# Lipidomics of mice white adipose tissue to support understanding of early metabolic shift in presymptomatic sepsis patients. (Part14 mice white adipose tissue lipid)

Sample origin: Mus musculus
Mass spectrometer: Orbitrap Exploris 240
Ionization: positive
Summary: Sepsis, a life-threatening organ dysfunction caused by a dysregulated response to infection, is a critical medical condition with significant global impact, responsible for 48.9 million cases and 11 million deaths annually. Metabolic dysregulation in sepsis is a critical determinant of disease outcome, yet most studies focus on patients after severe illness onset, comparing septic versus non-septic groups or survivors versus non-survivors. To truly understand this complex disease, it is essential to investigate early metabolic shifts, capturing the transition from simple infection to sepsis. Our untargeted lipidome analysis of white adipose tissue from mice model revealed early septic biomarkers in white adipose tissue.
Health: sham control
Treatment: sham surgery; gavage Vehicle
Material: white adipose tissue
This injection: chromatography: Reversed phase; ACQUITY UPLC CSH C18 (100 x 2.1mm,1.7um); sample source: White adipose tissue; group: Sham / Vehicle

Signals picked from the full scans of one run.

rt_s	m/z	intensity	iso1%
876	703.528	7.2e5	62
876	659.559	4.8e5	36
876	1412.375	3.8e5	113
876	650.644	3.4e5	-
876	616.463	2.3e5	-
877	890.319	2.2e6	79
877	1216.401	1.6e6	109
877	1230.405	1.5e6	116
877	687.554	1.5e6	49
877	738.660	1.2e6	43
877	1229.399	8.2e5	-
877	724.645	7.5e5	45
877	359.029	4.8e5	-
877	1215.385	4.2e5	-
877	914.780	4.1e5	-
877	1112.290	3.4e5	-
877	912.765	3.4e5	83
877	1114.284	3.1e5	-
877	1361.308	2.9e5	62
877	1111.290	2.8e5	-
877	1174.351	2.3e5	-
877	919.734	2.3e5	-
877	774.565	2.2e5	-
877	917.719	2.2e5	84
877	1356.322	9.7e5	85
877	355.070	4.3e5	-
877	1354.333	4.0e5	113
877	694.519	2.3e5	-
878	713.569	2.0e6	50
878	764.676	1.7e6	52
878	729.543	1.2e6	53
878	1132.331	2.9e5	74
878	1131.334	2.5e5	-
879	1205.314	2.9e6	-
879	1204.313	2.3e6	-
879	1263.365	1.6e6	88
879	750.661	9.2e5	49
879	736.642	9.1e5	45
879	1260.376	6.9e5	118
879	1248.340	2.7e5	94
